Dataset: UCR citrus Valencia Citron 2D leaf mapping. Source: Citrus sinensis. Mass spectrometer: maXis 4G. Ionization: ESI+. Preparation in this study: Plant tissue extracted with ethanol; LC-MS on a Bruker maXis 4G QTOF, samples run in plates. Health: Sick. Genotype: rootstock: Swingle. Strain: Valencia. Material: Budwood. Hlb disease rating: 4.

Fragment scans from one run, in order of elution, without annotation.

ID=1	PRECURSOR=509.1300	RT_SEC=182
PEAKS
1. 119.0489/0.199
2. 159.0824/0.218
3. 161.0558/0.165
4. 173.1313/0.177
5. 177.0556/0.556
6. 197.2003/0.143
7. 201.1644/0.165
8. 207.0639/0.474
9. 245.0766/0.195
10. 245.1278/0.184
11. 279.1383/0.158
12. 341.0327/0.143
13. 351.1028/0.241
14. 377.0533/0.274
15. 395.0697/0.237
16. 427.2115/0.286
17. 432.1777/0.162
18. 445.2292/0.150
19. 446.7916/0.158
20. 469.2120/0.211
21. 473.1607/0.165
22. 473.2240/0.184
23. 491.2251/0.207
24. 494.1386/0.195
25. 494.1786/1.000
26. 495.1856/0.248
27. 503.0884/0.154
28. 509.1338/0.733
$$$$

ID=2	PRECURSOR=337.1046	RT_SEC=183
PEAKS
1. 98.9751/0.043
2. 109.0070/0.091
3. 131.9731/0.041
4. 140.9800/0.067
5. 150.0928/0.047
6. 154.9000/0.065
7. 177.0566/0.193
8. 187.0353/0.057
9. 189.0483/0.053
10. 201.0054/0.067
11. 228.9992/0.057
12. 254.0808/0.039
13. 265.0844/0.059
14. 272.0312/0.045
15. 285.0619/0.055
16. 291.0645/0.051
17. 293.1907/0.049
18. 296.0478/0.049
19. 299.0343/0.047
20. 300.0966/0.045
21. 305.0500/0.047
22. 312.9154/0.047
23. 314.9215/0.053
24. 317.0559/0.043
25. 321.0977/0.294
26. 323.3173/0.107
27. 333.0844/0.041
28. 337.1053/1.000
$$$$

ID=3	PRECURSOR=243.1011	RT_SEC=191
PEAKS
1. 109.0637/0.216
2. 129.0634/0.273
3. 131.0493/0.193
4. 145.0696/0.193
5. 149.0944/0.216
6. 153.0676/0.375
7. 163.0079/0.341
8. 167.0859/0.682
9. 177.0436/0.284
10. 187.0380/0.261
11. 188.0423/0.364
12. 189.0476/0.693
13. 200.0581/0.307
14. 200.9541/0.204
15. 201.0581/1.000
16. 203.7621/0.204
17. 207.0314/0.182
18. 209.0504/0.193
19. 211.0783/0.193
20. 213.0520/0.511
21. 216.1131/0.307
22. 219.0769/0.602
23. 230.9328/0.159
24. 233.0866/0.284
$$$$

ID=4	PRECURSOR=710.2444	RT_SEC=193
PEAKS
1. 125.0599/0.235
2. 145.0287/0.126
3. 153.0529/0.662
4. 177.0578/0.212
5. 207.0671/0.162
6. 247.0742/0.106
7. 293.0827/0.120
8. 294.0856/0.156
9. 295.1013/0.165
10. 321.0734/0.159
11. 325.0851/0.112
12. 325.1051/0.126
13. 326.1167/0.251
14. 337.1048/0.184
15. 352.1105/0.134
16. 353.1082/0.129
17. 355.1194/0.168
18. 367.1168/0.109
19. 369.1325/0.204
20. 385.1350/0.156
21. 390.1119/0.142
22. 468.1255/0.824
23. 469.1232/0.137
24. 500.1559/0.793
25. 512.1617/0.190
26. 530.1623/1.000
27. 531.1633/0.184
28. 660.3954/0.123
$$$$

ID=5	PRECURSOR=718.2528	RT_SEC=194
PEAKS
1. 131.0493/0.048
2. 137.0591/0.114
3. 149.0584/0.115
4. 151.0374/0.303
5. 167.0698/0.129
6. 177.0543/0.195
7. 181.0509/0.092
8. 181.0888/0.051
9. 189.0861/0.045
10. 191.0699/0.316
11. 192.0695/0.060
12. 201.0515/0.062
13. 207.0641/0.061
14. 209.0801/1.000
15. 210.0838/0.103
16. 223.0442/0.084
17. 263.0890/0.097
18. 267.1058/0.062
19. 277.0830/0.091
20. 293.0791/0.044
21. 329.1278/0.045
22. 355.1159/0.147
23. 387.1431/0.916
24. 388.1094/0.042
25. 388.1464/0.149
26. 417.1490/0.054
27. 635.1938/0.060
28. 718.2557/0.080
$$$$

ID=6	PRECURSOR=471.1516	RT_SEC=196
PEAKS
1. 120.0248/0.167
2. 121.0628/0.292
3. 123.0442/0.199
4. 124.0526/0.139
5. 134.0361/0.287
6. 147.0450/0.421
7. 150.0621/0.231
8. 179.0659/0.176
9. 181.0502/0.245
10. 191.0343/0.139
11. 205.0483/0.333
12. 206.0418/0.194
13. 207.0634/0.782
14. 223.0580/0.782
15. 229.0887/0.218
16. 231.0573/0.218
17. 293.9252/0.162
18. 297.1052/0.139
19. 339.2220/0.148
20. 347.0836/0.144
21. 349.0801/0.176
22. 367.0739/0.171
23. 367.0960/0.259
24. 385.1077/0.144
25. 404.4663/0.139
26. 449.1363/0.148
27. 469.2197/0.222
28. 471.1570/1.000
$$$$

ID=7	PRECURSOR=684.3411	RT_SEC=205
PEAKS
1. 120.0799/0.210
2. 146.0588/0.185
3. 183.1536/0.231
4. 201.0505/0.093
5. 205.0314/0.093
6. 207.0646/0.280
7. 211.1496/0.084
8. 219.0616/0.187
9. 263.1318/0.285
10. 265.1328/0.086
11. 274.0625/0.086
12. 281.1408/0.117
13. 288.1505/0.089
14. 293.1336/0.150
15. 329.1447/0.082
16. 356.2021/0.159
17. 360.1068/0.084
18. 375.1042/0.100
19. 401.1244/0.089
20. 429.1736/0.122
21. 474.1693/0.103
22. 502.2097/0.147
23. 563.1760/0.105
24. 603.1755/0.161
25. 616.2766/0.115
26. 663.6652/0.112
27. 682.2360/0.086
28. 684.3371/1.000
$$$$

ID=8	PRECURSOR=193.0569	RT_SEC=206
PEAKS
1. 85.0952/0.161
2. 113.0605/0.185
3. 116.0367/0.151
4. 133.0498/0.141
5. 135.0431/0.190
6. 143.0248/0.141
7. 147.0373/0.185
8. 150.9491/0.151
9. 151.9365/0.141
10. 152.0254/0.249
11. 160.0521/0.249
12. 161.0356/0.166
13. 161.0612/0.190
14. 161.2087/0.146
15. 168.9781/0.190
16. 170.0268/0.161
17. 170.0470/0.161
18. 170.9707/0.439
19. 171.9770/0.146
20. 173.0454/0.219
21. 175.1130/0.146
22. 179.0431/0.263
23. 182.0479/0.400
24. 184.0493/0.375
25. 188.9702/0.161
26. 189.0463/0.210
27. 191.0575/0.312
28. 193.0562/1.000
$$$$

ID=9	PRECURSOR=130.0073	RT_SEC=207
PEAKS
1. 88.9530/0.192
2. 97.0082/1.000
3. 106.9962/0.404
4. 122.0148/0.212
5. 125.0062/0.192
6. 130.0086/0.731
$$$$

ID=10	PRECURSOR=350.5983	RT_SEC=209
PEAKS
1. 137.0613/0.088
2. 143.0034/0.129
3. 158.9946/0.124
4. 161.0148/0.113
5. 177.0054/0.202
6. 189.0076/0.072
7. 203.0252/0.237
8. 205.0620/0.085
9. 206.0702/0.075
10. 221.0391/0.212
11. 230.0498/0.088
12. 234.0643/0.075
13. 235.0673/0.082
14. 254.0551/0.114
15. 262.0617/0.086
16. 263.0551/0.180
17. 265.0821/0.114
18. 272.0627/0.398
19. 277.0830/0.089
20. 281.0664/0.538
21. 290.0873/0.096
22. 293.0794/0.130
23. 305.0854/0.079
24. 307.0794/0.088
25. 315.0808/1.000
26. 316.0811/0.149
27. 324.0473/0.079
28. 325.1070/0.426
$$$$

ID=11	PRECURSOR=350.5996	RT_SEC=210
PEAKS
1. 98.9753/0.084
2. 137.0576/0.037
3. 161.0099/0.041
4. 177.0066/0.066
5. 201.0064/0.040
6. 201.0538/0.047
7. 203.0247/0.107
8. 205.0641/0.036
9. 206.0717/0.038
10. 221.0337/0.060
11. 251.0598/0.036
12. 263.0569/0.089
13. 272.0628/0.241
14. 278.0610/0.060
15. 281.0685/0.267
16. 287.0713/0.040
17. 290.0724/0.079
18. 293.0800/0.045
19. 301.0751/0.042
20. 305.0776/0.065
21. 307.0932/0.057
22. 315.0012/0.045
23. 315.0805/1.000
24. 324.0779/0.061
25. 325.1075/0.231
26. 326.1108/0.059
27. 330.0829/0.054
28. 337.1093/0.111
$$$$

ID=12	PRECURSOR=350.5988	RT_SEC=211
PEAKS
1. 137.0583/0.074
2. 161.0143/0.100
3. 177.0040/0.081
4. 201.0064/0.056
5. 201.0554/0.127
6. 209.0436/0.064
7. 221.0345/0.081
8. 252.0648/0.065
9. 263.0392/0.081
10. 272.0638/0.176
11. 278.0585/0.102
12. 281.0673/0.466
13. 282.0858/0.062
14. 287.0671/0.097
15. 288.0856/0.079
16. 288.9189/0.057
17. 305.0792/0.059
18. 306.0911/0.079
19. 307.0984/0.133
20. 315.0824/1.000
21. 317.0838/0.054
22. 323.0694/0.134
23. 324.0814/0.183
24. 325.1046/0.190
25. 326.1078/0.060
26. 330.0858/0.119
27. 337.0989/0.067
28. 341.0814/0.063
$$$$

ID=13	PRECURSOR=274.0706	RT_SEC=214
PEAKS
1. 96.0200/0.107
2. 124.0476/0.091
3. 141.0381/0.071
4. 163.0341/0.061
5. 168.9398/0.048
6. 173.0046/0.074
7. 176.0056/0.046
8. 183.1395/0.066
9. 209.8356/0.099
10. 215.0956/0.084
11. 216.9378/0.041
12. 216.9673/0.048
13. 217.9435/0.043
14. 219.0193/0.079
15. 221.0788/0.081
16. 228.0687/0.063
17. 230.0431/0.056
18. 231.0519/0.274
19. 234.0746/0.066
20. 234.9456/0.213
21. 237.1138/0.053
22. 244.0556/0.056
23. 252.9592/0.350
24. 255.0788/0.028
25. 257.9651/0.178
26. 259.0395/0.048
27. 274.0671/1.000
$$$$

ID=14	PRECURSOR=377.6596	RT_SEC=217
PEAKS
1. 85.0282/0.014
2. 105.0361/0.014
3. 109.1002/0.014
4. 189.0766/0.019
5. 208.0751/0.014
6. 226.0870/0.017
7. 239.1293/0.023
8. 262.1028/0.015
9. 266.1071/0.020
10. 284.0915/0.014
11. 286.1139/0.014
12. 299.1005/0.014
13. 303.1843/0.015
14. 313.1462/0.023
15. 325.1325/0.014
16. 340.1509/0.014
17. 345.1480/0.016
18. 346.6548/0.016
19. 351.1426/0.016
20. 353.6514/0.019
21. 354.1517/0.035
22. 355.1530/0.025
23. 356.1016/0.019
24. 361.1547/0.017
25. 362.6570/0.047
26. 363.1678/0.019
27. 369.1618/0.033
28. 377.6567/1.000
$$$$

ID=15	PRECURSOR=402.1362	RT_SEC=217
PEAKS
1. 85.0274/0.204
2. 105.0341/0.465
3. 173.1044/0.148
4. 177.0682/0.148
5. 191.1091/0.170
6. 216.1141/0.174
7. 219.0173/0.235
8. 224.0607/0.283
9. 226.0765/0.235
10. 226.1428/0.200
11. 236.2738/0.230
12. 253.0468/0.152
13. 269.0829/1.000
14. 289.0845/0.248
15. 300.0942/0.161
16. 307.0948/0.244
17. 320.1026/0.156
18. 325.0933/0.174
19. 335.1382/0.300
20. 337.0954/0.156
21. 339.1165/0.170
22. 349.0614/0.152
23. 350.1043/0.617
24. 359.1394/0.178
25. 366.1240/0.174
26. 375.0724/0.170
27. 383.0866/0.165
28. 384.7387/0.152
$$$$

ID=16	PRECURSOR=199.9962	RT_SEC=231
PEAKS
1. 106.9527/0.086
2. 106.9720/0.100
3. 125.0017/0.091
4. 128.0831/0.077
5. 152.9923/0.132
6. 158.0019/0.582
7. 158.9655/0.264
8. 174.9836/0.095
9. 175.0427/0.073
10. 175.9707/0.205
11. 176.0139/0.200
12. 176.9733/0.295
13. 177.0236/0.136
14. 177.1611/0.055
15. 178.1033/0.050
16. 182.0004/0.159
17. 193.9779/0.132
18. 194.0556/0.114
19. 194.9926/0.168
20. 197.0436/0.155
21. 198.0560/0.086
22. 199.9950/1.000
$$$$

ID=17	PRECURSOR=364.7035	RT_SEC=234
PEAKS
1. 86.0971/1.000
2. 87.1017/0.067
3. 136.0758/0.269
4. 138.0624/0.099
5. 139.0854/0.096
6. 167.1173/0.070
7. 172.9792/0.082
8. 178.0720/0.111
9. 185.0946/0.073
10. 188.1058/0.164
11. 211.1487/0.094
12. 212.0737/0.070
13. 225.1075/0.102
14. 227.1871/0.096
15. 228.9987/0.120
16. 238.0940/0.085
17. 242.1143/0.313
18. 249.1319/0.076
19. 282.1869/0.082
20. 287.8978/0.067
21. 290.8732/0.073
22. 309.2066/0.076
23. 311.1783/0.082
24. 326.8698/0.079
25. 332.1775/0.135
26. 332.6761/0.096
27. 339.1645/0.243
28. 363.1424/0.137
$$$$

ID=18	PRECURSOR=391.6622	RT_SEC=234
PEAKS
1. 107.0500/0.043
2. 136.0758/0.069
3. 158.0230/0.040
4. 192.0036/0.050
5. 193.0728/0.057
6. 196.1029/0.045
7. 197.0454/0.046
8. 208.0443/0.062
9. 209.0286/0.067
10. 216.0905/0.077
11. 222.0840/0.051
12. 305.1198/0.048
13. 306.1219/0.043
14. 317.3923/0.054
15. 327.1171/0.048
16. 338.2263/0.042
17. 354.4092/0.043
18. 355.1482/0.050
19. 360.1446/0.105
20. 371.1012/0.043
21. 374.1617/0.097
22. 377.1603/0.081
23. 379.1695/0.059
24. 382.6553/0.208
25. 382.6952/0.051
26. 383.1599/0.185
27. 383.6624/0.105
28. 391.6606/1.000
$$$$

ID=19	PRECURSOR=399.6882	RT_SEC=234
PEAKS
1. 86.0960/0.059
2. 136.0774/0.067
3. 165.0933/0.061
4. 169.0516/0.063
5. 192.1150/0.065
6. 224.0623/0.072
7. 260.0195/0.063
8. 272.0682/0.072
9. 287.1227/0.063
10. 291.1353/0.061
11. 303.1496/0.076
12. 319.6537/0.072
13. 325.6689/0.083
14. 331.0434/0.089
15. 339.1742/0.054
16. 342.2352/0.085
17. 347.6759/0.059
18. 352.6707/0.059
19. 358.1424/0.080
20. 361.6765/0.376
21. 367.6768/0.078
22. 370.6843/0.281
23. 376.6817/1.000
24. 377.1891/0.326
25. 377.6857/0.061
26. 385.6894/0.059
27. 386.1489/0.054
28. 389.1985/0.057
$$$$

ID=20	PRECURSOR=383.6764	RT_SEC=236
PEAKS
1. 130.0625/0.020
2. 166.1272/0.020
3. 169.0983/0.015
4. 170.0575/0.027
5. 202.0623/0.015
6. 223.1099/0.016
7. 239.0717/0.015
8. 260.1240/0.031
9. 279.1052/0.021
10. 304.1143/0.016
11. 313.1392/0.016
12. 316.1142/0.021
13. 321.0659/0.020
14. 331.1343/0.014
15. 341.1736/0.018
16. 347.1732/0.017
17. 355.1187/0.018
18. 360.1730/0.016
19. 360.6688/0.052
20. 361.1681/0.015
21. 362.1203/0.019
22. 368.6688/0.038
23. 369.1814/0.021
24. 369.6803/0.057
25. 374.6688/0.094
26. 375.1700/0.075
27. 376.6853/0.035
28. 383.6782/1.000
$$$$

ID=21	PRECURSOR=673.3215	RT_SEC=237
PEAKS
1. 131.0850/0.240
2. 141.0877/0.289
3. 167.1073/0.279
4. 171.1197/0.250
5. 181.1004/0.356
6. 183.1178/0.289
7. 199.1413/0.216
8. 207.0670/0.471
9. 208.0632/0.240
10. 231.1414/0.279
11. 271.1657/0.240
12. 283.1671/0.534
13. 285.1759/0.240
14. 289.1919/0.284
15. 308.0544/0.221
16. 325.2138/0.606
17. 326.2217/0.312
18. 378.2867/0.221
19. 405.2407/0.212
20. 430.2791/0.240
21. 447.3068/0.433
22. 448.2999/0.236
23. 465.2998/0.750
24. 533.2401/1.000
25. 534.2393/0.404
26. 540.7319/0.216
27. 601.2556/0.240
28. 601.2778/0.226
$$$$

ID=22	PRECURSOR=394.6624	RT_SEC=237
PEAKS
1. 108.0840/0.119
2. 130.0623/0.245
3. 142.0997/0.134
4. 180.0841/0.144
5. 185.0711/0.116
6. 187.0864/0.141
7. 209.1013/0.141
8. 212.9223/0.126
9. 215.0281/0.202
10. 222.1087/0.108
11. 233.0791/0.155
12. 246.9150/0.123
13. 251.0798/0.235
14. 253.0742/0.173
15. 261.1282/0.300
16. 266.0717/0.123
17. 270.1369/0.199
18. 279.1444/1.000
19. 280.8800/0.112
20. 310.1051/0.116
21. 314.0770/0.112
22. 322.1371/0.112
23. 325.1079/0.116
24. 329.8925/0.119
25. 337.1030/0.152
26. 369.3721/0.116
27. 383.1415/0.354
28. 385.1490/0.144
$$$$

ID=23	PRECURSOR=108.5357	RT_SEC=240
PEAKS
1. 87.0015/1.000
2. 90.9456/0.261
3. 103.9940/0.369
$$$$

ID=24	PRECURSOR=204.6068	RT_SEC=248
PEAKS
1. 80.0560/0.093
2. 91.0537/0.078
3. 103.0249/0.071
4. 117.0382/0.073
5. 124.0464/0.081
6. 129.0578/0.142
7. 137.0499/0.081
8. 143.0606/0.086
9. 144.0577/0.100
10. 146.0654/0.088
11. 154.0634/0.191
12. 158.0586/0.076
13. 160.0527/0.078
14. 164.9727/0.117
15. 166.0805/0.112
16. 167.0658/0.205
17. 173.0444/0.090
18. 175.0103/0.081
19. 179.1005/0.086
20. 181.0094/0.083
21. 183.9541/0.083
22. 184.0668/0.081
23. 184.0931/0.665
24. 189.1101/0.086
25. 193.1001/1.000
26. 193.2183/0.088
27. 194.0923/0.073
28. 202.1051/0.509
$$$$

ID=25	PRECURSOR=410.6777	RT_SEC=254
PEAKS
1. 120.8731/0.078
2. 130.0643/0.511
3. 131.0670/0.115
4. 158.9961/0.062
5. 170.0602/0.062
6. 175.0488/0.094
7. 184.9130/0.069
8. 192.0814/0.076
9. 214.0552/0.067
10. 226.0296/0.062
11. 229.0810/0.069
12. 232.0852/0.064
13. 233.0873/0.062
14. 255.1112/0.069
15. 257.0594/0.062
16. 260.0970/0.062
17. 267.0726/0.094
18. 274.0351/0.064
19. 274.1094/0.076
20. 281.1076/0.078
21. 311.1270/0.071
22. 318.1387/0.083
23. 332.0899/0.089
24. 346.0181/0.076
25. 348.1447/0.067
26. 361.1388/0.067
27. 370.8853/0.083
28. 410.6755/1.000
$$$$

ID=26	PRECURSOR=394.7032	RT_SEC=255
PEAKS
1. 130.0652/0.176
2. 132.0784/0.046
3. 135.0394/0.052
4. 155.1175/0.041
5. 159.0899/0.070
6. 170.0469/0.047
7. 181.0756/0.046
8. 185.1333/0.082
9. 212.1441/0.047
10. 234.0617/0.041
11. 245.1290/0.062
12. 259.0875/0.055
13. 266.9085/0.042
14. 284.1414/0.036
15. 313.6708/0.039
16. 314.6677/0.069
17. 321.1783/0.065
18. 322.6747/0.064
19. 324.1704/0.039
20. 324.6774/0.052
21. 330.1393/0.054
22. 331.1739/0.052
23. 345.6851/0.054
24. 367.1506/0.041
25. 380.7127/0.049
26. 381.2091/0.148
27. 385.6935/0.049
28. 394.6993/1.000
$$$$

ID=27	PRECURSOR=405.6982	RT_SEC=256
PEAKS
1. 130.0651/0.166
2. 131.0694/0.053
3. 170.0606/0.035
4. 338.6590/0.027
5. 389.1967/0.033
6. 395.6990/0.030
7. 396.2039/0.028
8. 402.6913/0.036
9. 403.1908/1.000
10. 403.6931/0.377
11. 404.1944/0.056
12. 405.6948/0.095
$$$$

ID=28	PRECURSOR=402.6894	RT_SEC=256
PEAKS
1. 130.0630/0.102
2. 131.0682/0.019
3. 170.0642/0.005
4. 213.0941/0.008
5. 257.0853/0.006
6. 271.1213/0.006
7. 295.1006/0.005
8. 311.1472/0.005
9. 324.6621/0.008
10. 325.1502/0.006
11. 331.1564/0.007
12. 338.1603/0.018
13. 338.6644/0.012
14. 339.1538/0.010
15. 339.6604/0.010
16. 344.1569/0.006
17. 349.8929/0.006
18. 353.1591/0.021
19. 353.6786/0.006
20. 358.1148/0.006
21. 358.6947/0.006
22. 360.6829/0.013
23. 388.6931/0.019
24. 389.1982/0.017
25. 393.6831/0.006
26. 394.1724/0.006
27. 402.6886/1.000
$$$$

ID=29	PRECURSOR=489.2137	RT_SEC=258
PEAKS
1. 117.0701/0.094
2. 133.0645/0.168
3. 161.0589/0.186
4. 187.0697/0.081
5. 191.0734/0.100
6. 197.0960/0.092
7. 198.2412/0.108
8. 209.0980/0.110
9. 232.9370/0.105
10. 240.0335/0.084
11. 247.1262/0.121
12. 249.1476/0.121
13. 279.1425/0.144
14. 300.9139/0.084
15. 305.1942/0.094
16. 319.1069/0.108
17. 349.1386/0.118
18. 351.1614/0.118
19. 355.1872/0.084
20. 369.0052/0.092
21. 369.1683/0.163
22. 381.7513/0.087
23. 427.2114/0.118
24. 443.1955/0.186
25. 464.8768/0.152
26. 471.2013/0.115
27. 471.2308/0.100
28. 489.2183/1.000
$$$$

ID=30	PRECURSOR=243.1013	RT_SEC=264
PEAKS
1. 131.0481/0.875
2. 169.0476/0.225
3. 173.0020/0.287
4. 173.0619/0.350
5. 175.0374/0.287
6. 177.0527/0.225
7. 186.0643/0.263
8. 187.0232/0.350
9. 188.1423/0.213
10. 188.9956/0.237
11. 189.0560/0.225
12. 190.0582/0.588
13. 194.0507/0.350
14. 197.0811/0.300
15. 201.0515/1.000
16. 202.9517/0.700
17. 203.0721/0.275
18. 210.0694/0.263
19. 212.0793/0.313
20. 213.0571/0.237
21. 213.0829/0.325
22. 222.0622/0.388
23. 222.1207/0.300
24. 226.2317/0.437
25. 226.9852/0.213
26. 230.9665/0.313
27. 237.0168/0.337
28. 237.0728/0.675
$$$$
